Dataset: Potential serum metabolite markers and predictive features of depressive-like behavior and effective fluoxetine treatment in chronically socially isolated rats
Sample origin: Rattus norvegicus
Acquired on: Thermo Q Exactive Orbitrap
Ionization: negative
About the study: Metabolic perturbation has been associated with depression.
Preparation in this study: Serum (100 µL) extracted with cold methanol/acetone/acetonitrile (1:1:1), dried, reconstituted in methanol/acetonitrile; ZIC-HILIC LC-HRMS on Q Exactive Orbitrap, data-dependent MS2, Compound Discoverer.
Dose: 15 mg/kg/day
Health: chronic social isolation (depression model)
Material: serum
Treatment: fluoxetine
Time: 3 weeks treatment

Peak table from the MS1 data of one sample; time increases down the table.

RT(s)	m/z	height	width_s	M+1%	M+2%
1033	139.041	6.8e3	30	-	-
1036	103.041	5.2e5	60	-	-
1036	157.013	3.4e5	188	5	-
1036	129.977	1.5e5	17	-	-
1036	277.013	1.4e5	13	-	-
1036	187.043	1.2e5	40	-	-
1036	221.013	1.0e5	72	-	-
1036	199.071	7.1e4	13	-	-
1036	318.016	4.9e4	13	-	-
1036	138.021	3.5e4	576	-	-
1036	185.013	3.5e4	43	-	-
1036	266.984	3.4e4	10	-	-
1036	186.046	3.1e4	36	-	-
1036	128.046	2.0e4	139	-	-
1036	136.034	1.3e4	17	-	-
1036	189.042	1.3e4	26	-	-
1036	99.927	1.1e4	17	-	-
1036	321.039	1.1e4	13	-	-
1036	164.036	7.2e3	36	-	-
1039	233.151	2.3e5	17	-	-
1039	251.077	6.0e4	53	-	-
1039	89.034	5.0e4	49	-	-
1039	173.130	2.8e4	13	-	-
1039	196.921	1.1e4	40	-	-
1039	345.000	9.9e3	17	-	-
1039	88.998	7.4e3	33	-	-
1039	139.016	7.1e3	66	-	-
1043	201.039	2.4e5	79	7	-
1043	89.016	4.9e4	26	-	-
1043	187.009	1.7e4	56	-	-
1043	238.950	1.5e4	76	-	-
1046	61.988	5.0e5	20	-	-
1046	174.003	3.6e5	241	-	-
1046	89.003	8.8e4	17	-	-
1046	146.984	6.4e4	346	-	-
1046	225.000	3.6e4	182	-	-
1046	89.008	2.1e4	13	-	-
1046	88.041	1.4e4	172	-	-
1046	233.930	7.5e3	56	-	-
1046	123.010	7.2e3	30	-	-
1049	211.084	4.1e4	10	-	-
1049	217.030	1.5e4	66	-	-
1049	98.908	1.4e4	33	-	-
1049	194.104	1.4e4	129	-	-
1049	86.025	1.0e4	198	-	-
1049	110.001	7.9e3	43	-	-
1049	123.063	7.5e3	83	-	-
1053	75.009	3.3e5	26	-	-
1053	240.947	1.1e4	86	-	-
1053	80.917	8.6e3	50	-	-
1056	340.960	8.6e3	66	-	-
1056	176.844	7.4e3	123	-	-
1062	61.988	5.0e5	20	-	-
1062	161.094	2.0e5	17	-	-
1062	89.048	7.6e4	23	-	-
1062	175.006	1.3e4	205	-	-
1062	186.924	8.5e3	99	-	-
1066	197.964	1.9e4	356	-	-
1066	153.032	7.6e3	86	-	-
1069	77.015	1.6e4	26	-	-
1072	137.026	9.3e4	388	-	-
1072	89.003	8.6e4	30	-	-
1072	166.834	1.0e4	17	-	-
1072	303.233	9.9e3	145	-	-
1072	141.869	7.1e3	26	-	-
1076	132.869	4.2e5	66	-	-
1076	215.033	4.8e4	53	-	-
1076	293.135	3.3e4	23	-	-
1076	342.957	9.4e3	66	-	-
1076	229.937	7.8e3	79	-	-
1076	146.026	7.5e3	33	-	-
1076	245.875	6.7e3	30	-	-
1079	126.937	4.3e5	26	-	-
1079	101.025	3.4e5	36	-	-
1079	116.908	2.5e5	66	-	-
1079	118.905	2.5e5	60	-	-
1079	242.052	3.6e4	46	-	-
1079	129.021	3.5e4	76	-	-
1079	162.895	3.5e4	501	-	-
1079	160.898	3.4e4	195	-	-
1079	112.017	1.4e4	317	-	-
1079	123.029	1.2e4	221	-	-
1079	163.909	1.2e4	56	-	-
1079	306.999	9.5e3	96	-	-
1079	77.015	9.2e3	30	-	-
1079	185.083	7.5e3	40	-	-
1082	118.060	1.1e4	465	-	-
1082	265.148	8.3e3	33	-	-
1082	154.052	7.6e3	60	-	-
1082	215.010	7.2e3	23	-	-
1086	187.110	8.8e4	17	-	-
1086	419.165	1.8e4	13	-	-
1086	487.152	1.2e4	13	-	-
1089	375.138	8.2e4	17	-	-
1089	96.970	5.0e4	373	-	-
1089	230.126	4.7e4	17	-	-
1089	315.165	4.4e4	13	-	-
1089	365.109	2.1e4	23	-	-
1089	69.009	1.4e4	179	-	-
1089	130.959	7.6e3	76	-	-
1089	114.026	7.1e3	17	-	-
1092	75.009	3.1e5	20	4	-
1092	143.036	2.5e4	234	-	-
1092	89.007	1.6e4	46	-	-
1092	89.000	1.4e4	20	-	-
1096	71.014	1.0e5	36	-	-
1096	103.953	9.9e3	122	-	-
1096	139.005	7.6e3	126	-	-
1096	78.959	6.9e3	122	-	-
1099	91.029	2.7e5	33	-	-
1099	137.026	8.6e4	346	-	-
1099	89.047	8.1e4	76	-	-
1099	89.002	5.5e4	23	-	-
1099	292.987	1.9e4	146	-	-
1099	148.971	7.9e3	50	-	-
1099	118.968	7.3e3	33	-	-
1102	235.926	1.3e5	13	-	-
1102	89.017	5.1e4	66	-	-
1102	127.941	1.2e4	73	-	-
1102	207.932	1.1e4	66	-	-
1102	233.930	7.0e3	53	-	-
1106	101.025	3.3e5	30	-	-
1106	78.919	8.3e3	112	-	-
1109	129.057	3.8e5	46	-	-
1109	89.003	7.8e4	132	-	-
1109	180.900	2.1e4	86	-	-
1109	170.945	9.2e3	36	-	-
1109	75.967	7.4e3	76	-	-
1109	154.997	7.0e3	27	-	-
1109	278.981	7.0e3	33	-	-
1112	148.981	2.1e4	169	-	-
1116	77.016	1.1e4	30	-	-
1119	61.988	4.7e5	13	-	-
1119	122.900	1.2e4	185	-	-
1119	337.013	1.2e4	139	-	-
1119	121.072	9.1e3	79	-	-
1122	103.041	5.2e5	129	-	-
1122	126.937	4.0e5	43	-	-
1122	160.843	2.9e5	79	-	-
1122	128.934	2.7e5	228	-	-
1122	116.908	2.3e5	50	-	-
1122	118.905	2.2e5	69	-	-
1122	117.057	1.3e5	531	-	-
1122	89.048	6.5e4	13	-	-
1122	346.968	1.0e4	109	-	-
1122	132.872	8.8e3	27	-	-
1122	224.041	8.2e3	46	-	-
1122	68.996	7.8e3	182	-	-
1122	163.041	7.6e3	119	-	-
1122	405.000	7.0e3	86	-	-
1122	125.037	6.7e3	73	-	-
1125	101.025	3.2e5	20	-	-
1125	73.971	1.0e5	340	-	-
1125	197.023	1.8e4	30	-	-
1125	171.948	1.7e4	172	-	-
1125	164.036	9.5e3	188	-	-
1125	174.866	7.1e3	43	-	-
1129	326.903	9.8e3	83	-	-
1129	115.005	9.8e3	86	-	-
1132	324.924	1.4e4	155	-	-
1135	71.014	8.9e4	30	-	-
1135	89.002	5.4e4	23	-	-
1135	163.841	1.0e4	126	-	-
1139	80.917	1.1e4	17	-	-
1139	124.016	7.2e3	20	-	-
1142	72.993	2.8e4	577	-	-
1142	77.016	1.1e4	53	-	-
1142	278.981	7.5e3	63	-	-
1148	126.937	3.7e5	17	-	-
1148	384.935	1.0e4	36	-	-
1148	240.947	9.8e3	96	-	-
1148	315.204	9.4e3	13	-	-
1148	199.023	9.2e3	33	-	-
1148	146.026	7.4e3	76	-	-
1152	101.025	3.2e5	17	-	-
1152	91.029	2.5e5	46	-	-
1152	129.021	2.9e4	40	-	-
1155	89.047	6.8e4	23	-	-
1155	94.040	9.2e3	23	-	-
1155	192.933	9.2e3	327	-	-
1158	126.937	3.9e5	30	-	-
1158	75.009	3.4e5	53	-	-
1158	269.025	1.4e4	172	-	-
1162	141.057	9.9e3	129	-	-
1162	166.052	7.1e3	60	-	-
1162	247.872	7.1e3	17	-	-
1165	132.869	3.9e5	50	-	-
1165	152.036	8.2e3	93	-	-
1168	101.025	2.9e5	50	-	-
1168	71.014	8.3e4	33	-	-
1168	89.002	6.8e4	20	-	-
1168	89.016	5.7e4	60	-	-
1168	126.021	3.2e4	40	-	-
1168	233.155	1.4e4	221	-	-
1168	300.963	1.2e4	106	-	-
1168	112.005	7.2e3	33	-	-
1172	190.950	8.5e3	162	-	-
1175	368.950	9.9e3	142	-	-
1178	75.009	3.3e5	26	-	-
1178	89.047	8.1e4	53	-	-
